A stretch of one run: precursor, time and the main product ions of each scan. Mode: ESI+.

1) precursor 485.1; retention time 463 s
170.9 86
259.8 113
283.9 88
288.9 109
294.2 88
299.8 143
304.3 100
332.9 100
350.9 74
363.2 82
368.1 105
368.9 88
374.8 94
393.3 102
398.3 86
401.8 115
407.3 94
410.9 94
418.9 80
419.2 74
424.8 183
427.9 88
431.4 105
435.5 94
435.8 84
436.8 88
438.2 78
446.8 74
446.9 88
464.9 84
465.2 84
466.5 90
482.3 82
482.8 133
483.4 97
485.1 999

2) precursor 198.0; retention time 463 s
100.9 285
113.9 205
115.4 251
117.0 285
132.8 228
139.0 371
140.0 228
147.1 297
148.9 200
149.1 205
149.9 285
155.0 240
157.0 999
158.0 188
158.1 183
159.0 171
161.9 291
162.0 268
163.6 245
164.0 303
165.1 303
165.5 331
167.0 308
167.1 285
168.0 360
171.0 285
172.0 194
173.1 205
175.0 628
176.0 223
176.9 217
177.0 280
180.0 228
185.0 274
193.0 240
194.9 183

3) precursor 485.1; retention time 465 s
270.0 210
302.8 327
308.2 205
314.9 257
333.9 251
342.8 216
362.8 216
364.5 257
377.3 245
390.9 263
396.9 234
406.2 228
410.8 222
410.8 210
410.8 315
416.1 216
417.8 362
418.3 286
423.2 240
424.9 222
425.8 269
428.8 339
434.8 234
438.8 240
444.1 269
445.8 310
446.9 538
447.9 240
451.2 210
460.8 292
461.8 240
465.9 298
482.6 210
483.3 245
485.1 999
485.4 234

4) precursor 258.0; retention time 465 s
97.3 410
118.4 336
127.0 306
131.5 239
141.1 350
148.8 328
171.0 403
174.9 343
179.0 283
182.0 291
189.7 231
194.9 306
195.2 253
196.9 186
198.9 336
200.9 209
202.9 432
214.9 477
216.9 350
217.9 380
218.9 291
227.4 350
230.9 455
231.9 320
232.9 790
234.0 343
234.9 261
235.9 999
236.9 291
247.1 320
249.9 298
250.4 365
252.9 291
253.0 827
256.3 641
258.0 224

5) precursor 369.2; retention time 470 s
128.6 103
143.0 93
178.9 95
193.9 131
194.2 134
209.3 149
224.9 95
240.9 116
243.6 106
260.9 129
263.4 108
271.4 113
275.1 118
283.8 95
298.8 95
301.2 93
307.9 95
316.9 144
324.3 198
325.9 93
326.2 121
327.6 103
327.9 134
330.9 144
330.9 98
331.2 118
332.9 108
336.9 111
339.9 149
352.9 100
354.9 106
365.1 108
369.2 999
369.3 121
369.4 162
369.4 126

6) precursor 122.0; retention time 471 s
103.4 455
104.0 252
105.0 414
106.1 341
107.1 406
114.8 333
122.1 999
122.4 187

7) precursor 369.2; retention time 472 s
104.6 21
107.9 22
125.3 22
140.9 20
166.5 20
179.0 26
202.0 21
211.2 21
219.0 19
224.2 22
237.0 27
265.7 19
267.9 29
268.3 21
279.2 32
279.2 26
283.1 28
286.6 26
287.2 19
289.2 19
289.3 20
290.9 26
304.0 24
309.1 23
320.9 26
321.8 22
324.4 21
327.2 26
328.9 28
339.4 20
366.7 27
367.6 27
369.2 25
369.2 999
369.3 24
369.4 38

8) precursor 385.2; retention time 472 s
126.9 342
145.0 261
163.0 198
188.8 432
192.9 414
214.9 549
217.0 270
217.2 342
219.0 288
221.0 252
235.0 477
240.0 171
250.9 468
253.0 315
282.9 351
297.9 441
300.9 360
308.3 261
313.2 279
314.3 306
317.4 153
322.8 369
323.2 441
326.2 180
329.1 279
335.9 324
336.9 324
337.9 378
341.2 306
346.9 387
352.7 558
354.9 216
358.0 288
364.9 351
366.2 450
385.2 999

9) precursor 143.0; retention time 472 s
104.0 759
122.0 999
132.0 510
134.0 562

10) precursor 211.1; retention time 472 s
111.0 456
112.0 340
118.0 466
126.9 417
126.9 407
127.0 340
127.2 475
132.9 340
134.9 592
145.0 582
157.6 485
157.9 398
163.0 388
165.0 417
167.0 485
169.0 514
170.0 417
171.0 543
173.1 437
176.0 999
176.5 495
177.0 349
178.9 417
182.6 504
184.9 437
185.0 776
186.5 601
194.0 407
195.1 417
196.5 495
196.9 388
198.5 369
199.0 417
201.4 621
202.1 514
211.1 349

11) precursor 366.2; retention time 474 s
164.1 353
201.6 491
251.1 293
259.9 319
264.9 267
271.0 284
273.9 379
275.2 542
281.4 319
281.6 413
293.2 629
293.9 474
298.2 310
299.2 999
300.9 431
305.9 284
311.0 482
311.2 327
312.2 353
312.4 310
313.0 396
313.3 267
316.6 336
323.2 508
325.2 379
332.1 379
336.9 422
337.9 491
338.2 456
343.7 439
356.3 405
359.5 568
363.3 344
364.1 284
364.3 310
366.2 319

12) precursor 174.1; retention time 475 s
97.2 102
107.0 796
116.9 711
122.7 85
126.0 762
128.5 491
134.1 762
139.0 914
139.1 576
141.0 643
149.1 880
157.0 847
157.0 677
158.0 677
165.1 880
165.1 610
167.0 711
170.3 525
173.9 271
174.1 999
174.1 677

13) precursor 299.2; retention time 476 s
122.1 71
123.1 86
135.1 90
143.1 77
149.1 73
150.8 67
154.5 61
157.2 69
162.9 75
172.2 90
176.9 86
182.0 75
183.2 63
194.9 67
196.1 108
199.7 56
205.4 83
214.9 146
220.2 85
221.2 63
223.9 69
228.1 75
234.1 71
237.2 73
238.2 71
249.0 88
255.2 90
256.2 110
257.3 96
273.2 81
275.3 58
283.3 83
297.2 104
297.2 88
299.1 61
299.2 999

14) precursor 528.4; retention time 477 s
116.3 266
126.1 345
149.2 315
153.1 291
172.2 333
192.5 260
211.6 272
219.2 702
227.0 285
231.9 345
234.2 406
235.2 563
237.2 430
246.7 285
255.7 285
262.4 369
284.3 321
293.2 623
295.2 285
309.9 484
311.2 999
312.2 321
319.0 388
330.2 285
360.4 291
380.2 412
380.7 339
382.4 272
392.5 327
398.0 272
401.8 315
404.1 291
449.3 272
477.4 333
491.3 436
510.4 297

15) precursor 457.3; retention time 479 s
157.7 483
283.4 537
293.2 440
295.2 322
321.8 226
328.8 269
329.9 537
329.9 419
330.2 376
330.9 290
331.2 408
331.2 301
332.2 387
332.4 494
334.1 236
368.8 354
370.9 333
371.2 365
372.2 258
372.8 333
374.4 559
379.8 365
386.8 569
396.9 666
409.2 269
414.2 354
415.2 365
415.8 258
415.9 526
418.8 462
422.8 516
426.9 655
443.4 634
457.2 473
457.3 999
457.4 258

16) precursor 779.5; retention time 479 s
380.2 261
456.4 32
481.3 108
496.9 318
562.7 197
574.8 305
598.2 185
603.5 57
603.6 121
613.7 178
620.7 255
621.7 178
626.6 178
630.8 95
652.8 350
665.1 280
673.2 108
682.8 153
685.0 210
689.2 204
690.0 140
695.7 146
705.7 140
712.3 210
714.7 146
725.5 261
737.0 229
742.7 178
752.2 305
775.5 172
779.5 999

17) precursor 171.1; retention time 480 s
97.0 82
112.0 257
113.0 440
116.9 376
130.0 999
132.0 477
134.9 376
138.7 339
141.1 394
146.0 266
149.5 449
153.0 467
153.1 312
154.0 449
165.0 348
171.1 458
171.1 339

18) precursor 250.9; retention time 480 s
98.0 365
132.4 314
132.8 430
133.1 321
150.9 561
152.9 233
167.9 321
173.9 408
175.5 387
180.9 561
182.1 372
184.9 445
189.0 277
189.9 430
191.0 357
201.9 379
202.4 262
205.2 306
208.9 416
211.0 241
214.9 642
216.1 248
216.9 233
221.1 365
223.7 314
226.9 357
226.9 474
229.9 292
234.1 306
235.0 999
236.9 248
241.9 270
248.9 292
249.2 416
249.3 299
250.9 321

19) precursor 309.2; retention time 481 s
97.1 120
119.1 146
133.1 134
137.1 131
153.1 106
158.9 203
165.1 143
176.0 100
178.1 171
189.7 137
193.2 114
221.0 126
236.9 103
245.9 151
245.9 137
251.2 114
251.6 128
253.2 123
254.1 134
266.9 140
267.9 151
268.9 97
279.0 157
283.9 188
284.9 123
286.0 94
291.2 183
292.2 117
304.6 120
305.0 143
307.2 154
307.3 111
309.1 151
309.2 114
309.2 999
309.3 120

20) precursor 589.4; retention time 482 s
369.8 338
422.8 573
437.7 470
447.8 500
453.8 500
471.8 132
472.0 220
472.9 514
473.8 573
478.8 441
480.8 323
482.3 749
499.7 338
503.5 118
508.8 147
520.8 735
521.4 691
525.7 573
528.8 749
533.9 162
549.9 646
550.8 529
564.1 397
567.8 279
570.3 323
584.8 470
589.4 617
589.4 999

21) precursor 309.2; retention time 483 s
106.4 94
107.1 62
109.1 114
111.1 125
132.1 87
152.0 80
166.1 109
167.1 67
173.1 100
194.9 78
198.1 80
230.9 87
231.0 85
239.1 71
251.2 71
253.6 107
260.4 98
260.9 123
265.0 85
268.9 94
269.9 134
272.9 80
273.9 118
274.9 85
276.7 87
276.9 116
282.4 89
282.9 105
286.1 98
286.5 71
286.9 71
291.2 105
296.0 71
297.9 94
309.1 105
309.2 999

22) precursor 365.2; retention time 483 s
105.2 681
132.2 76
195.9 242
222.4 560
241.9 893
248.8 802
252.9 590
254.6 227
258.9 469
264.9 575
265.9 696
266.5 787
278.1 439
281.2 439
282.9 439
282.9 636
290.9 893
294.2 848
300.9 757
310.7 893
317.2 636
321.1 636
323.2 787
323.9 681
324.3 605
326.9 560
335.2 560
341.2 999
343.9 515
345.2 575
348.2 696
363.2 166
363.3 605
365.2 636
365.3 530
365.3 605

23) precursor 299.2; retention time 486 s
134.8 315
158.9 779
165.0 354
176.9 370
204.9 370
212.9 322
214.9 283
221.1 330
232.9 841
234.9 252
236.4 315
239.2 401
240.9 283
250.9 338
254.9 535
256.6 354
257.2 268
258.3 393
260.4 338
262.4 283
264.9 456
266.2 260
270.1 401
270.1 417
272.4 346
273.4 385
275.4 440
276.2 448
276.9 260
277.0 456
280.1 260
280.2 385
284.1 315
288.1 362
292.9 275
299.2 999

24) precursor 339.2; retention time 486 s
163.2 368
228.1 289
230.9 324
243.9 438
247.1 403
257.1 263
259.9 324
272.9 552
273.9 263
276.9 386
277.2 333
278.9 202
280.9 412
291.9 447
292.9 412
293.2 430
295.9 272
295.9 324
296.9 403
299.9 579
300.0 298
303.5 447
311.2 894
311.5 456
316.1 272
326.6 377
329.2 999
329.9 482
330.2 412
330.7 193
331.2 368
331.4 517
337.2 430
337.5 158
339.2 280
339.3 202

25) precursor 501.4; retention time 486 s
95.0 365
141.2 403
249.9 480
293.5 490
307.1 471
312.2 346
320.9 365
321.9 999
338.9 355
359.1 298
389.8 375
397.2 327
414.3 451
416.4 480
418.8 307
422.8 423
430.8 355
433.2 317
434.2 394
438.2 528
454.8 394
461.1 355
462.8 365
464.8 298
465.8 403
471.1 346
472.8 288
473.9 480
479.2 355
483.8 307
491.8 403
498.5 375
499.3 384
501.3 768
501.4 932
501.4 365

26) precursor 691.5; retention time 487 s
267.2 102
308.9 160
311.2 299
339.9 190
358.9 328
379.2 299
384.6 124
415.3 387
417.2 335
471.8 139
519.2 328
550.3 219
554.1 452
556.8 314
557.3 335
575.8 124
601.2 153
602.8 262
629.0 190
631.9 197
632.1 306
639.7 321
642.4 248
646.0 139
648.8 109
665.3 190
670.8 153
677.8 284
691.1 299
691.5 999
691.5 561

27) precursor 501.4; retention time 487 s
240.9 206
254.5 313
306.3 328
313.2 175
314.9 114
324.8 252
353.9 168
370.8 320
371.8 374
375.2 359
388.0 404
388.8 130
390.9 252
420.8 275
428.9 206
433.2 297
435.8 397
437.3 336
438.3 412
440.8 320
445.4 206
447.8 313
455.2 275
456.2 366
459.3 160
465.3 221
465.8 183
466.8 351
479.1 122
480.8 259
483.3 259
484.8 305
497.2 267
501.3 221
501.4 999
501.5 153

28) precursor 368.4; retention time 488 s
175.2 306
224.9 288
247.1 261
267.1 369
270.9 387
273.8 423
281.2 405
282.2 306
291.4 441
297.7 387
297.9 405
299.2 360
300.0 288
300.2 225
310.9 423
313.9 351
316.4 495
317.2 333
318.0 297
318.9 495
319.6 306
329.9 477
334.9 261
335.2 315
336.9 369
338.5 558
341.2 423
343.1 261
346.9 342
348.9 225
353.6 486
354.9 333
359.3 297
360.2 333
368.4 279
368.4 999

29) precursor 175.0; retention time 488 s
102.9 304
107.0 400
116.0 408
117.0 400
125.0 368
126.0 456
128.1 264
132.9 384
135.0 336
138.9 152
139.0 400
140.9 224
142.9 216
143.0 160
146.8 192
148.1 312
149.5 368
151.0 392
152.6 248
153.6 272
154.0 288
154.5 72
157.0 240
158.0 160
158.0 352
158.0 320
158.2 72
158.6 64
158.9 352
164.1 288
164.1 72
165.0 368
173.1 320
174.9 248
175.0 999
175.1 320

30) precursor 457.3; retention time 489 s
167.0 237
194.1 302
264.9 112
282.1 223
312.5 46
318.9 270
332.4 186
355.1 130
365.5 37
368.9 186
369.9 218
371.2 84
372.8 195
374.8 125
375.0 195
376.4 200
379.2 186
390.7 163
391.1 214
393.9 209
394.8 130
397.2 79
397.8 107
399.8 265
406.8 190
408.9 190
409.2 163
413.9 139
415.1 130
418.9 172
422.8 200
433.8 186
441.3 186
454.2 112
455.3 246
457.3 999

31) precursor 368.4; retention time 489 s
169.1 738
201.8 522
226.0 461
239.2 553
257.1 615
259.1 661
279.9 738
281.2 645
299.2 476
304.8 676
306.1 799
311.6 645
311.7 645
312.4 569
313.9 722
317.2 400
317.4 584
317.6 599
318.1 77
323.2 569
325.9 476
326.1 184
329.9 676
331.2 999
331.4 768
336.9 476
339.3 461
341.2 722
342.2 138
353.4 876
356.4 799
359.2 415
366.2 553
368.4 584

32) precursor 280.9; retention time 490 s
113.0 220
129.6 486
140.9 348
141.1 220
165.9 376
201.0 403
211.9 376
214.1 376
215.9 522
216.8 220
217.0 257
220.9 376
230.9 999
233.9 238
235.0 82
235.9 412
236.9 266
238.1 358
239.0 376
241.9 339
244.0 412
245.4 504
250.2 422
250.4 440
255.5 532
257.9 412
258.0 339
259.8 477
260.0 156
260.9 339
263.4 522
263.9 358
269.2 330
270.4 431
270.9 358

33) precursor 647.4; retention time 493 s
102.4 218
103.2 213
308.9 239
331.1 207
357.9 207
384.3 133
417.6 170
428.2 250
428.8 229
444.8 181
465.8 165
466.1 202
468.8 234
479.8 260
480.8 239
505.3 159
513.4 218
518.8 149
526.8 165
527.8 186
552.7 229
558.7 149
566.2 313
580.8 149
586.7 186
588.8 207
590.5 181
601.0 197
603.8 165
629.3 223
631.8 144
643.4 175
643.9 144
645.5 197
647.3 229
647.4 999

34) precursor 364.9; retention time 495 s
148.4 398
159.0 283
196.3 451
224.0 389
270.3 389
281.2 707
283.9 336
286.4 318
299.2 433
300.2 310
300.9 398
301.2 336
301.9 265
303.0 380
306.2 265
307.9 592
308.3 283
309.2 433
310.0 345
315.7 416
317.2 999
318.2 734
323.9 300
325.9 283
327.2 407
333.4 389
334.9 283
336.9 327
339.4 362
339.4 433
345.2 451
352.0 310
353.2 433
365.1 310
365.2 318
365.2 583

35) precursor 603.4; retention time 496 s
107.1 254
265.7 56
282.3 90
297.0 198
299.2 158
359.3 186
422.5 282
428.8 209
430.2 192
435.8 135
442.8 164
446.8 158
450.5 237
465.8 237
467.2 135
507.1 192
522.8 203
523.4 169
524.4 181
528.8 260
541.4 135
543.9 186
545.5 79
546.3 79
553.6 158
555.9 231
556.0 85
569.0 79
569.8 231
571.3 192
572.2 45
574.8 169
582.1 198
603.4 999
603.5 203

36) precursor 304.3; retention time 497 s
130.5 688
131.1 488
149.1 355
159.4 444
161.4 278
162.9 677
177.4 422
216.9 355
219.9 300
221.9 422
222.9 433
224.9 544
229.1 477
236.9 999
241.4 433
242.2 599
243.9 444
246.9 300
249.1 333
260.4 311
261.9 389
263.9 433
264.4 389
264.9 466
269.9 433
270.9 577
271.1 366
281.9 466
285.2 289
286.0 500
290.6 599
294.9 544
300.4 433
301.9 455
302.1 444
304.3 999

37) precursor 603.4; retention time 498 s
95.3 69
194.2 201
377.5 125
384.8 264
397.2 139
401.2 229
406.8 250
428.6 430
444.8 97
475.4 312
487.0 312
490.9 395
492.8 111
518.0 118
520.9 62
523.8 201
524.3 222
525.8 243
526.8 139
538.8 215
539.6 111
544.8 139
555.4 132
556.8 250
567.1 146
571.1 208
579.8 139
584.8 243
596.1 160
597.6 208
600.4 187
601.4 215
601.4 104
601.8 236
603.4 999

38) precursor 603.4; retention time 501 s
282.2 233
286.2 329
288.9 293
289.1 54
329.8 365
414.0 180
431.2 132
474.8 155
484.1 221
503.2 203
522.8 263
532.3 185
532.8 209
556.8 96
563.1 209
565.4 102
576.8 120
586.8 203
593.5 233
594.9 126
598.0 132
600.4 102
601.5 233
603.4 999
603.6 215

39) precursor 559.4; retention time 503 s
140.9 13
229.1 31
364.4 112
387.6 63
392.3 31
440.8 26
442.1 130
444.9 83
446.8 78
450.8 130
468.8 94
472.8 70
473.0 89
477.1 120
484.9 65
491.3 34
498.8 70
498.8 76
503.3 31
512.3 81
517.3 130
523.8 125
526.8 81
554.3 63
556.4 68
557.4 94
559.1 57
559.4 999
559.4 123
559.5 117

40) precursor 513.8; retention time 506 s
133.0 683
190.0 552
254.9 789
257.4 618
284.2 683
323.9 486
325.9 762
350.9 618
376.2 552
396.9 381
406.8 473
414.8 434
415.5 92
415.8 421
424.8 434
428.8 223
429.3 158
432.8 447
434.2 473
440.9 289
441.6 526
442.9 513
442.9 473
446.9 486
452.8 526
455.1 513
468.8 999
469.4 368
475.8 145
495.8 579
495.9 342
504.2 552
507.2 289

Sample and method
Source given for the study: Montastraea annularis
Mass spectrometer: maXis
Method: maXis
Data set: M annularis microbial community isolates
